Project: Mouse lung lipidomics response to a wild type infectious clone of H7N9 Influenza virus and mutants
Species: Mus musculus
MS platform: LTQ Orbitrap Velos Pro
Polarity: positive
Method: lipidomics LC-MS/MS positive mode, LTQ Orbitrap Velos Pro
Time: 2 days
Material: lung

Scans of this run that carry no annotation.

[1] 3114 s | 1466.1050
peak 1407.0912 6
peak 917.6880 4
peak 916.7087 6
peak 748.6028 9
peak 747.6093 13
peak 746.5814 8
peak 734.5859 59
peak 733.5837 100
peak 732.6208 65

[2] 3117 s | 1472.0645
peak 1454.0908 39
peak 1349.0952 9
peak 1272.0750 10
peak 1058.9817 19
peak 993.9868 15
peak 874.3622 19
peak 864.8983 29
peak 812.5909 18
peak 799.5717 14
peak 782.6152 71
peak 766.9232 50
peak 758.5720 29
peak 755.5968 29
peak 754.4703 10
peak 752.6994 7
peak 746.5898 32
peak 740.7399 21
peak 739.6038 82
peak 732.8329 28
peak 728.4573 9
peak 724.8919 21
peak 708.7844 26
peak 706.6979 8
peak 690.7305 100
peak 688.9470 12
peak 556.7420 32
peak 542.9581 13
peak 472.3252 17

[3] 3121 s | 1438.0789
peak 1380.1028 9
peak 917.7463 3
peak 916.7156 14
peak 915.6903 7
peak 890.6483 6
peak 889.7241 5
peak 747.6315 19
peak 746.5605 14
peak 734.5363 7
peak 733.5735 100
peak 732.5621 94
peak 721.6521 10
peak 720.5386 17
peak 707.5673 81
peak 706.5519 79
peak 705.6323 4

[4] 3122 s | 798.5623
peak 781.6130 5
peak 780.6066 100
peak 740.5934 29
peak 739.5701 45
peak 738.5515 22
peak 657.6486 6
peak 615.5568 9
peak 614.6724 4
peak 613.6125 11
peak 496.4356 6
peak 478.3766 8
peak 414.3075 48
peak 385.2743 14
peak 184.0142 79

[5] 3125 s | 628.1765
peak 610.9405 13
peak 579.1591 4
peak 342.2479 5
peak 341.2570 16
peak 313.0454 13
peak 312.0582 5
peak 311.0545 13
peak 239.0085 53
peak 237.9942 38
peak 237.0214 100

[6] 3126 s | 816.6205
peak 798.6843 7
peak 758.5961 39
peak 675.5553 100
peak 631.5994 35
peak 630.5793 4
peak 183.9818 11

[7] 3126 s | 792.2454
peak 651.5226 13
peak 650.5209 4
peak 359.0299 6
peak 357.0676 8
peak 356.0700 4
peak 355.0703 11
peak 299.0615 3
peak 285.0086 4
peak 281.0493 3
peak 239.0743 3
peak 237.0800 10
peak 184.0730 100
peak 124.9997 4

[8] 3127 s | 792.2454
peak 757.2231 31
peak 743.1715 100
peak 742.1023 12
peak 727.2198 4
peak 651.5577 86
peak 650.5667 85
peak 649.6318 12
peak 607.6696 6
peak 521.1340 8
peak 505.1584 46
peak 504.1371 17
peak 503.1586 22
peak 447.1434 10
peak 446.2147 5
peak 445.2481 6
peak 431.1870 21
peak 430.1105 11
peak 429.1346 13
peak 373.1473 7
peak 372.1369 7
peak 371.1125 9
peak 357.1267 9
peak 356.1274 3
peak 355.1288 7
peak 283.1069 6
peak 282.1108 5
peak 281.0340 11
peak 184.0937 12

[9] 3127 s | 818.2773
peak 557.1629 5
peak 540.9291 6
peak 494.6856 5
peak 395.2518 5
peak 359.0294 12
peak 355.0698 18
peak 348.9908 6
peak 341.0182 10
peak 330.1960 5
peak 328.1217 6
peak 299.0599 7
peak 297.2652 4
peak 281.0509 7
peak 237.0766 7
peak 184.0732 100
peak 164.0871 5
peak 111.0039 5
peak 103.9946 5
peak 93.0037 5

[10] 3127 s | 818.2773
peak 759.5850 3
peak 755.3392 27
peak 741.2863 47
peak 740.6028 16
peak 677.5653 4
peak 676.5427 9
peak 519.0643 13
peak 503.0856 100
peak 445.0898 24
peak 429.0577 54
peak 371.0283 25
peak 355.0314 20
peak 341.0363 10
peak 280.9745 34
peak 266.9504 4
peak 184.0832 3

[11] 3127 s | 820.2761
peak 802.5762 7
peak 761.5043 56
peak 760.5347 7
peak 757.2816 47
peak 756.2079 6
peak 743.0870 100
peak 521.1331 10
peak 505.1770 98
peak 504.1729 37
peak 503.1510 36
peak 447.0969 21
peak 446.2615 13
peak 445.1790 13
peak 431.0789 47
peak 430.0951 22
peak 429.0763 26
peak 373.1844 17
peak 372.3924 9
peak 371.0983 19
peak 357.1309 15
peak 356.1213 9
peak 355.1124 20
peak 341.0549 9
peak 282.9835 22
peak 282.0662 20
peak 281.0099 33
peak 266.9945 9
peak 184.1028 7

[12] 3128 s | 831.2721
peak 772.4979 4
peak 771.4960 6
peak 648.5036 26
peak 647.4995 51
peak 626.5231 3
peak 625.5187 9
peak 185.0768 5
peak 184.0731 100
peak 146.9817 37

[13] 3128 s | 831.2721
peak 813.6035 5
peak 812.6482 6
peak 772.5098 48
peak 771.5404 100
peak 770.4626 6
peak 648.6021 6
peak 647.5034 16
peak 183.9699 6

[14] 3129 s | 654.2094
peak 644.6774 23
peak 637.5272 30
peak 636.5364 77
peak 635.6378 50
peak 610.3964 27
peak 609.5231 29
peak 608.4404 54
peak 595.3557 36
peak 594.4769 56
peak 591.5115 29
peak 575.3843 14
peak 549.9440 14
peak 513.5146 13
peak 496.5147 15
peak 470.4349 24
peak 395.4310 18
peak 388.1754 24
peak 387.3020 38
peak 378.3691 14
peak 367.3806 18
peak 355.1991 20
peak 353.3917 14
peak 342.2696 15
peak 311.1841 18
peak 295.1926 19
peak 237.1085 78
peak 185.0166 17
peak 183.9663 100

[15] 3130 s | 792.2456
peak 781.3143 3
peak 497.8714 4
peak 363.6792 3
peak 361.0272 4
peak 359.0638 4
peak 357.0666 9
peak 356.0732 6
peak 311.2669 3
peak 301.0580 4
peak 287.0036 4
peak 283.0496 4
peak 239.0748 5
peak 237.0803 6
peak 208.7781 3
peak 185.0772 11
peak 184.0732 100
peak 127.9761 3

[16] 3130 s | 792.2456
peak 759.1832 40
peak 745.2310 100
peak 744.4750 15
peak 743.5956 6
peak 729.1949 7
peak 653.7091 7
peak 652.6450 8
peak 523.1968 7
peak 521.2402 9
peak 507.1319 30
peak 506.1960 18
peak 505.2072 30
peak 504.0775 8
peak 503.0281 7
peak 449.2272 7
peak 447.1843 11
peak 433.1046 10
peak 432.1208 10
peak 431.1651 25
peak 430.2777 5
peak 429.1337 5
peak 374.1984 6
peak 373.1481 13
peak 371.0651 8
peak 357.1464 10
peak 283.0653 8
peak 282.0662 5
peak 184.0260 10

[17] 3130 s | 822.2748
peak 804.5406 39
peak 803.5576 17
peak 763.5186 28
peak 762.6343 37
peak 761.6509 18
peak 759.3469 59
peak 745.2368 100
peak 744.4070 27
peak 605.6952 19
peak 523.2750 17
peak 521.2048 16
peak 507.1203 50
peak 506.1576 50
peak 505.1266 70
peak 504.0769 20
peak 503.2052 19
peak 448.2920 15
peak 447.1508 33
peak 433.1385 34
peak 432.1134 22
peak 431.1343 39
peak 374.1854 14
peak 373.1422 33
peak 372.2742 16
peak 357.0953 24
peak 283.0447 23
peak 281.0681 25
peak 184.0077 19

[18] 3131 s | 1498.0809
peak 1480.1366 7
peak 1439.2556 15
peak 1366.2347 12
peak 1230.0856 12
peak 947.6805 25
peak 923.8986 54
peak 915.8075 8
peak 822.4769 10
peak 796.7560 20
peak 792.6424 36
peak 782.7162 52
peak 780.9665 38
peak 766.6600 50
peak 765.3598 30
peak 760.7850 21
peak 758.7415 18
peak 746.7354 19
peak 740.8447 48
peak 739.7152 21
peak 733.8037 13
peak 732.7498 100
peak 716.4651 25
peak 714.8856 5
peak 681.6093 20

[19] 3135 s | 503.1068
peak 443.2546 5
peak 415.0366 36
peak 359.0283 19
peak 344.9763 46
peak 341.0178 14
peak 326.9660 13
peak 299.0617 78
peak 281.0511 63
peak 264.2685 5
peak 239.0947 8
peak 221.0842 21
peak 167.0554 20
peak 149.0448 100
peak 147.0656 8

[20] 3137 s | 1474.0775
peak 1455.9926 6
peak 1416.0284 14
peak 1415.1918 21
peak 1343.8524 11
peak 1291.3628 31
peak 824.6946 9
peak 790.4739 12
peak 784.7465 29
peak 764.6892 9
peak 758.6327 40
peak 756.7927 28
peak 755.6263 13
peak 754.5565 24
peak 746.5510 5
peak 742.5785 100
peak 733.4871 10
peak 730.7882 12
peak 721.6067 11
peak 716.6852 33
peak 715.8892 35
peak 714.6094 17
peak 706.4358 13
peak 697.6785 6
peak 692.2427 28
peak 687.5731 14
peak 606.5583 11
peak 549.6655 28
peak 518.0781 8

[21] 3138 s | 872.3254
peak 855.5673 9
peak 854.6237 69
peak 853.8098 30
peak 836.5664 10
peak 813.5995 38
peak 812.6384 100
peak 811.5115 85
peak 796.2500 8
peak 754.8534 6
peak 747.5747 7
peak 744.5026 6
peak 741.5083 6
peak 725.2863 9
peak 689.5687 14
peak 687.6637 43
peak 672.6295 7
peak 616.3801 17
peak 615.4026 32
peak 592.3972 8
peak 591.1884 6
peak 575.5553 9
peak 548.7324 12
peak 530.3577 8
peak 503.2278 17
peak 502.3231 26
peak 478.3655 20
peak 297.0240 15
peak 184.0591 58

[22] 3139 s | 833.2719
peak 815.6554 7
peak 814.8958 7
peak 774.6276 22
peak 773.5348 70
peak 772.5272 11
peak 732.6826 4
peak 650.5216 3
peak 649.5753 10
peak 648.6197 6
peak 627.6653 6
peak 528.3153 4
peak 356.0414 4
peak 355.1160 3
peak 267.0759 4
peak 206.9670 9
peak 185.0919 6
peak 184.0659 100

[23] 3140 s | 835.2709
peak 817.6078 9
peak 816.5647 10
peak 800.1304 4
peak 776.6105 4
peak 775.5830 7
peak 757.7666 4
peak 748.5237 4
peak 747.4941 7
peak 650.5045 20
peak 649.5690 10
peak 628.6348 5
peak 627.6429 8
peak 356.9927 3
peak 356.0884 5
peak 355.1127 3
peak 237.1148 6
peak 207.0293 5
peak 185.1606 7
peak 183.9807 100

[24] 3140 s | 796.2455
peak 737.4478 7
peak 613.4797 11
peak 198.0886 8
peak 185.0771 4
peak 184.0732 100
peak 162.9557 13

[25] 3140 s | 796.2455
peak 761.2100 24
peak 747.0791 69
peak 745.4004 5
peak 737.4945 100
peak 736.4818 11
peak 524.1049 3
peak 523.1218 5
peak 509.1484 14
peak 508.1400 11
peak 507.0999 24
peak 506.1027 10
peak 505.1275 6
peak 449.1802 6
peak 448.0848 5
peak 435.0794 4
peak 434.1006 4
peak 433.0816 9
peak 432.0419 6
peak 431.0866 6
peak 375.1273 4
peak 374.0811 5
peak 373.0681 4
peak 359.0876 4
peak 358.0345 5
peak 357.0889 4
peak 283.9882 5
peak 282.9987 8
peak 183.9777 13

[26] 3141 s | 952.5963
peak 943.2911 24
peak 935.9924 47
peak 934.7632 100
peak 920.4724 12
peak 909.6172 38
peak 893.9189 78
peak 892.6426 18
peak 878.7673 14
peak 871.5610 12
peak 839.7269 15
peak 838.6421 25
peak 830.4985 15
peak 811.7566 13
peak 806.7725 12
peak 784.8385 14
peak 767.6763 54
peak 759.9972 13
peak 758.7177 42
peak 752.9524 25
peak 709.6859 16
peak 679.2108 12
peak 665.3909 11
peak 649.6482 19
peak 625.1479 14
peak 577.3147 12
peak 475.0600 12
peak 354.0163 16
peak 353.1145 16

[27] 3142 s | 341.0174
peak 341.0181 100
peak 324.9870 65
peak 91.0575 2

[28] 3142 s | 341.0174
peak 325.9988 16
peak 325.0097 100
peak 323.2830 10
peak 295.2539 3
peak 285.2058 4
peak 281.3513 7
peak 267.0710 7

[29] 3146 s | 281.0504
peak 265.1642 6
peak 264.2049 11
peak 263.1733 100
peak 253.2156 12
peak 246.0081 3
peak 245.2477 15
peak 239.1636 7
peak 235.2637 10
peak 222.1290 6
peak 221.2020 13
peak 219.1985 5
peak 207.1156 10
peak 205.0737 8
peak 203.2340 4
peak 197.2232 3
peak 177.1960 4
peak 165.1088 7
peak 163.1248 6
peak 151.1764 5
peak 123.1472 6

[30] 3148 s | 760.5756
peak 186.0040 11
peak 185.0340 27
peak 184.0132 100

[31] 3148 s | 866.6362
peak 849.5417 4
peak 848.6559 39
peak 831.8052 4
peak 821.7023 3
peak 820.7009 4
peak 808.7175 28
peak 807.5535 21
peak 806.5524 20
peak 791.7603 3
peak 790.6948 4
peak 788.7198 3
peak 784.4254 8
peak 781.5952 20
peak 779.6393 3
peak 777.6854 4
peak 755.0673 3
peak 725.6553 9
peak 691.5319 4
peak 690.6075 5
peak 682.5294 4
peak 681.5675 100
peak 651.4418 3
peak 648.4906 5
peak 609.4299 6
peak 430.1808 4
peak 184.0977 6

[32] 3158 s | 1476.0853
peak 1417.8356 7
peak 1218.8685 8
peak 1096.9183 5
peak 942.7406 62
peak 941.7041 61
peak 915.6451 8
peak 861.6438 6
peak 844.8909 6
peak 773.6792 6
peak 773.0724 8
peak 770.7216 9
peak 760.6279 18
peak 759.6631 41
peak 758.7005 100
peak 756.5306 15
peak 755.4489 6
peak 744.5743 14
peak 743.7135 9
peak 742.7318 10
peak 732.8427 16
peak 730.6830 8
peak 720.5913 6
peak 719.2765 6
peak 718.6576 58
peak 717.9135 47
peak 716.5494 5
peak 700.5960 5
peak 582.8420 7

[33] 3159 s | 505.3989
peak 496.9607 16
peak 490.3298 10
peak 489.1735 55
peak 488.3645 38
peak 487.5186 100
peak 477.4841 7
peak 460.3259 77
peak 448.3929 7
peak 447.2140 22
peak 446.1829 12
peak 445.3900 11
peak 417.1439 73
peak 415.2387 5
peak 403.1566 7
peak 402.0299 6
peak 400.7513 8
peak 365.8641 6
peak 363.3742 6
peak 343.1691 14
peak 283.0389 79
peak 282.0722 36
peak 281.0788 54
peak 223.1273 9
peak 221.1808 14
peak 195.1533 9
peak 184.8974 6
peak 184.0722 36
peak 111.0972 8

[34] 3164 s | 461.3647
peak 443.4030 8
peak 321.1842 27
peak 307.1685 44
peak 303.1030 80
peak 289.0651 100
peak 155.0668 48
peak 148.9737 10
peak 141.0852 65
peak 99.0782 29
peak 85.0919 26

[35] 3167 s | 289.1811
peak 272.0726 28
peak 271.2155 100
peak 261.2803 13
peak 247.2187 18
peak 246.2922 7
peak 245.0596 14
peak 244.2553 11
peak 243.1978 16
peak 231.0391 6
peak 230.0066 18
peak 229.0966 19
peak 226.2379 13
peak 219.2641 12
peak 215.2444 11
peak 207.2009 9
peak 203.9553 5
peak 195.0681 15
peak 193.2141 5
peak 191.2032 10
peak 177.1429 8
peak 171.1167 5
peak 165.1671 12
peak 115.1003 5
peak 114.0373 9
peak 111.0622 6
peak 107.1408 12
peak 104.0289 6
peak 95.0976 5

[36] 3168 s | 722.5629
peak 704.5978 5
peak 598.5146 35
peak 364.1741 6
peak 362.2092 21
peak 185.9721 14
peak 184.9657 32
peak 183.9453 100

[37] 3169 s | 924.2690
peak 889.2549 100
peak 888.2438 8
peak 651.1508 3
peak 519.2281 7
peak 503.2980 5
peak 445.1451 11
peak 429.1437 48
peak 371.1058 10
peak 355.0795 23
peak 341.1393 7
peak 325.1149 4
peak 281.1178 9

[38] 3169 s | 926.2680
peak 908.2638 5
peak 891.2070 100
peak 890.2021 18
peak 888.7548 4
peak 651.3119 4
peak 521.2415 4
peak 519.2104 4
peak 505.2260 4
peak 447.3369 4
peak 446.2297 5
peak 431.2635 13
peak 430.2159 12
peak 429.1518 13
peak 372.2460 4
peak 371.2107 11
peak 357.1733 18
peak 355.1537 13
peak 341.1220 7
peak 281.1845 3
peak 267.0604 3

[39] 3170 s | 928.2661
peak 893.0989 100
peak 891.6067 4
peak 433.1658 4
peak 432.1192 6
peak 431.1762 22
peak 430.1426 7
peak 373.0450 6
peak 359.1713 5
peak 357.1285 10
peak 355.0682 5

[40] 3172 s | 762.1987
peak 719.6672 10
peak 621.8489 5
peak 577.6750 5
peak 448.4919 6
peak 447.1887 67
peak 446.2091 30
peak 445.0825 47
peak 431.0632 30
peak 430.1886 15
peak 429.1060 26
peak 375.0272 4
peak 374.1444 4
peak 373.0824 82
peak 372.0781 63
peak 371.1942 100
peak 357.1343 63
peak 356.0940 57
peak 355.0934 72
peak 343.2010 8
peak 342.1317 7
peak 341.0649 9
peak 268.9980 7
peak 267.8743 7
peak 266.9325 22
peak 207.0318 5
peak 186.1686 10
peak 185.0078 17
peak 184.1087 45

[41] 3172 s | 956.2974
peak 893.3197 100
peak 891.5718 9
peak 613.9313 11
peak 596.0001 15
peak 521.1740 9
peak 448.2746 12
peak 447.1827 17
peak 446.0746 8
peak 433.3301 20
peak 432.1802 16
peak 431.1472 52
peak 430.3408 48
peak 429.1581 19
peak 415.0197 12
peak 373.1071 16
peak 371.1997 8
peak 359.2020 11
peak 358.1721 32
peak 357.0773 26
peak 356.1876 20
peak 355.2234 23
peak 343.1010 13
peak 342.1081 9
peak 326.9733 6
peak 286.1225 8
peak 283.0716 16
peak 281.0786 24
peak 221.1462 17

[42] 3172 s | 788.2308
peak 745.4659 3
peak 647.4999 48
peak 625.5197 11
peak 603.5363 3
peak 355.0699 5
peak 339.2892 5
peak 186.0779 8
peak 185.0771 14
peak 184.0731 100
peak 164.0082 27
peak 120.9661 17

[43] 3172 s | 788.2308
peak 745.5366 100
peak 744.6290 4
peak 665.5697 9
peak 648.3605 5
peak 647.5358 98
peak 603.5834 30
peak 445.1254 26
peak 429.1526 15
peak 371.1692 45
peak 355.0718 38
peak 341.0538 5
peak 267.0852 4
peak 186.0891 6
peak 185.0737 3
peak 184.0318 19

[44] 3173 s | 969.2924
peak 924.1667 56
peak 784.5524 16
peak 781.6024 46
peak 699.7051 100
peak 355.1013 46
peak 340.9743 34
peak 282.2437 64

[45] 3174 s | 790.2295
peak 772.4413 3
peak 747.6294 4
peak 746.5990 15
peak 741.1857 8
peak 649.5381 100
peak 648.5417 10
peak 605.5836 76
peak 503.2249 7
peak 445.2182 3
peak 372.1865 3
peak 371.1835 5
peak 355.1241 4
peak 184.0712 15

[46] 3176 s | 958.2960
peak 940.2675 24
peak 926.0913 19
peak 895.2272 86
peak 894.5264 19
peak 780.8452 14
peak 769.6956 20
peak 655.8807 15
peak 582.2991 20
peak 505.0182 17
peak 449.1220 16
peak 448.1128 19
peak 447.1686 22
peak 445.9429 19
peak 434.0869 45
peak 433.1519 46
peak 432.1082 84
peak 431.1401 100
peak 430.1779 26
peak 429.1370 27
peak 375.2357 14
peak 374.1553 21
peak 373.1172 20
peak 359.1141 15
peak 358.1868 31
peak 357.1796 50
peak 355.0779 15
peak 344.7594 15
peak 342.9981 18

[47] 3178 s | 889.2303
peak 872.6339 12
peak 871.7186 100
peak 870.7378 41
peak 842.8065 13
peak 830.7509 77
peak 829.6621 61
peak 820.2202 12
peak 807.6381 18
peak 806.6559 56
peak 805.5435 15
peak 804.8035 69
peak 801.6432 14
peak 774.5251 12
peak 770.6256 13
peak 742.4905 15
peak 720.7932 12
peak 706.7158 30
peak 704.6105 35
peak 703.6329 37
peak 682.4747 25
peak 628.6217 27
peak 624.1948 13
peak 606.4709 16
peak 479.5685 14
peak 429.1941 90
peak 355.1234 32
peak 341.0208 34
peak 312.3310 12

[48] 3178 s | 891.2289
peak 873.8649 90
peak 873.0294 39
peak 858.6497 12
peak 835.6105 100
peak 833.5570 14
peak 832.5400 23
peak 831.6388 21
peak 830.8181 8
peak 806.6901 49
peak 805.9005 18
peak 799.5983 8
peak 793.7844 9
peak 780.7094 21
peak 779.4054 29
peak 776.6038 15
peak 706.7263 12
peak 705.8529 9
peak 652.4663 9
peak 638.2167 16
peak 603.7347 10
peak 550.1783 9
peak 526.0326 14
peak 429.1825 21
peak 404.9895 8
peak 357.1880 9
peak 355.0009 14
peak 354.1635 9
peak 269.0153 8

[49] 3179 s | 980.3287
peak 964.4127 28
peak 963.3420 29
peak 962.4241 50
peak 917.7202 19
peak 906.9783 24
peak 893.6543 18
peak 862.2504 23
peak 798.7627 14
peak 782.6832 43
peak 771.3199 19
peak 754.5374 34
peak 740.2181 27
peak 724.4031 25
peak 694.6450 17
peak 682.5221 21
peak 628.1077 58
peak 623.2419 17
peak 602.3102 17
peak 586.7533 63
peak 503.1118 100
peak 429.1776 76
peak 376.2580 16
peak 374.4462 16
peak 355.1443 28
peak 341.0595 37
peak 281.0140 80
peak 251.0720 13
peak 220.9882 23

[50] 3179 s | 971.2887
peak 956.2078 48
peak 955.2275 100
peak 935.8848 15
peak 927.8457 9
peak 910.9427 4
peak 889.8822 16
peak 873.7338 13
peak 849.4242 7
peak 835.4038 18
peak 831.6133 7
peak 822.8379 8
peak 807.8623 18
peak 804.4890 6
peak 794.9412 17
peak 781.5768 10
peak 582.6047 12
peak 581.5550 5
peak 506.3538 7
peak 446.6637 15
peak 434.3891 6
peak 395.3368 14
peak 373.1700 14
peak 325.2286 6
peak 312.0555 12
peak 302.1731 9
peak 300.9903 7
peak 267.0937 9
peak 224.1145 5

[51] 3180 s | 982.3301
peak 965.1888 81
peak 964.4072 100
peak 939.0924 41
peak 936.2845 58
peak 923.0413 46
peak 900.6226 55
peak 873.6169 64
peak 838.8220 50
peak 815.7687 35
peak 811.7633 27
peak 798.9655 66
peak 745.6039 40
peak 725.0242 43
peak 714.6672 33
peak 690.6292 44
peak 637.6235 29
peak 551.5376 35
peak 547.1947 28
peak 493.4627 57
peak 461.1009 50
peak 430.0872 41
peak 429.0579 48
peak 371.1020 27
peak 355.1382 64
peak 350.1962 27
peak 297.9708 53
peak 281.0841 60
peak 224.0531 23
